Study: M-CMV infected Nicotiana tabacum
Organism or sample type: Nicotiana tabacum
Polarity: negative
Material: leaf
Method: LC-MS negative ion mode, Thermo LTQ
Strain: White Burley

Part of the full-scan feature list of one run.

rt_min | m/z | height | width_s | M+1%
0.67 | 965.3 | 1.8e3 | 3 | -
0.67 | 507.9 | 1.7e3 | 8 | -
0.67 | 692.8 | 1.7e3 | 4 | -
0.67 | 407.0 | 1.6e3 | 8 | -
0.67 | 890.0 | 1.6e3 | 2 | -
0.67 | 924.0 | 1.6e3 | 4 | -
0.67 | 505.9 | 1.5e3 | 5 | -
0.67 | 975.6 | 1.4e3 | 3 | -
0.67 | 655.9 | 1.2e3 | 6 | -
0.68 | 370.1 | 4.6e3 | 2 | -
0.68 | 230.1 | 4.6e3 | 3 | -
0.68 | 379.1 | 4.2e3 | 2 | -
0.68 | 635.0 | 4.0e3 | 3 | -
0.68 | 83.0 | 3.8e3 | 2 | -
0.68 | 378.0 | 3.6e3 | 4 | -
0.68 | 859.9 | 3.3e3 | 4 | -
0.68 | 797.9 | 3.0e3 | 2 | -
0.68 | 835.9 | 3.0e3 | 4 | -
0.68 | 547.9 | 2.8e3 | 3 | -
0.68 | 734.9 | 2.8e3 | 3 | -
0.68 | 638.3 | 2.5e3 | 4 | -
0.68 | 306.0 | 2.4e3 | 4 | -
0.68 | 457.0 | 2.4e3 | 2 | -
0.68 | 322.9 | 2.3e3 | 7 | -
0.68 | 659.0 | 2.2e3 | 5 | -
0.68 | 484.2 | 2.2e3 | 5 | -
0.68 | 724.6 | 2.1e3 | 4 | -
0.68 | 891.6 | 2.0e3 | 4 | -
0.68 | 525.9 | 1.9e3 | 7 | -
0.68 | 911.4 | 1.8e3 | 3 | -
0.68 | 376.9 | 1.8e3 | 7 | -
0.68 | 205.0 | 1.7e3 | 8 | -
0.68 | 588.8 | 1.6e3 | 7 | -
0.68 | 982.6 | 1.5e3 | 4 | -
0.68 | 317.0 | 1.0e3 | 7 | -
0.68 | 122.1 | 4.5e3 | 5 | -
0.68 | 598.1 | 4.5e3 | 3 | -
0.68 | 221.0 | 4.2e3 | 5 | -
0.68 | 395.1 | 4.0e3 | 2 | -
0.68 | 403.1 | 3.7e3 | 2 | -
0.68 | 509.5 | 3.7e3 | 3 | -
0.68 | 272.1 | 3.5e3 | 4 | -
0.68 | 658.1 | 3.1e3 | 4 | -
0.68 | 442.0 | 3.1e3 | 3 | -
0.68 | 434.1 | 3.0e3 | 2 | -
0.68 | 344.2 | 3.0e3 | 2 | -
0.68 | 396.0 | 3.0e3 | 2 | -
0.68 | 596.9 | 2.9e3 | 6 | -
0.68 | 307.1 | 2.9e3 | 4 | -
0.68 | 734.1 | 2.8e3 | 2 | -
0.68 | 322.1 | 2.6e3 | 8 | -
0.68 | 634.0 | 2.1e3 | 2 | -
0.68 | 596.1 | 1.9e3 | 2 | -
0.68 | 302.0 | 1.9e3 | 8 | -
0.68 | 394.0 | 1.8e3 | 2 | -
0.68 | 174.2 | 1.8e3 | 8 | -
0.68 | 661.0 | 1.7e3 | 5 | -
0.68 | 901.6 | 1.6e3 | 5 | 87
0.68 | 541.2 | 1.4e3 | 3 | -
0.69 | 111.2 | 4.5e3 | 10 | -
0.69 | 425.9 | 4.1e3 | 3 | 43
0.69 | 341.0 | 3.9e3 | 6 | -
0.69 | 215.1 | 3.7e3 | 2 | -
0.69 | 533.0 | 3.4e3 | 3 | -
0.69 | 144.2 | 3.3e3 | 3 | -
0.69 | 435.0 | 2.7e3 | 3 | -
0.69 | 498.0 | 2.4e3 | 6 | -
0.69 | 397.0 | 2.4e3 | 2 | -
0.69 | 342.1 | 2.3e3 | 6 | -
0.69 | 359.0 | 2.2e3 | 7 | -
0.69 | 629.1 | 2.2e3 | 3 | -
0.69 | 590.9 | 2.1e3 | 4 | -
0.69 | 476.1 | 1.8e3 | 5 | -
0.69 | 509.0 | 1.6e3 | 6 | -
0.69 | 274.2 | 1.5e3 | 3 | -
0.69 | 612.9 | 1.5e3 | 3 | -
0.69 | 579.1 | 9.7e2 | 4 | -
0.70 | 228.1 | 3.9e3 | 4 | -
0.70 | 514.2 | 2.5e3 | 2 | -
0.70 | 488.9 | 2.1e3 | 7 | -
0.70 | 311.1 | 2.1e3 | 4 | -
0.70 | 427.9 | 1.6e3 | 2 | -
0.70 | 480.0 | 1.5e3 | 3 | -
0.70 | 676.2 | 1.4e3 | 3 | -
0.70 | 352.1 | 1.4e3 | 7 | -
0.70 | 585.3 | 1.4e3 | 5 | -
0.70 | 575.1 | 1.1e3 | 2 | -
0.70 | 480.9 | 1.0e3 | 7 | -
0.71 | 90.2 | 3.7e3 | 11 | -
0.71 | 307.9 | 3.1e3 | 4 | -
0.71 | 207.2 | 3.0e3 | 4 | -
0.71 | 281.1 | 1.8e3 | 3 | -
0.71 | 323.2 | 1.6e3 | 4 | -
0.71 | 310.0 | 1.5e3 | 5 | -
0.71 | 713.8 | 1.3e3 | 2 | -
0.71 | 550.1 | 1.2e3 | 4 | -
0.71 | 464.8 | 1.1e3 | 3 | -
0.71 | 420.0 | 8.1e2 | 3 | -
0.71 | 128.1 | 3.5e3 | 4 | -
0.71 | 241.0 | 2.4e3 | 10 | -
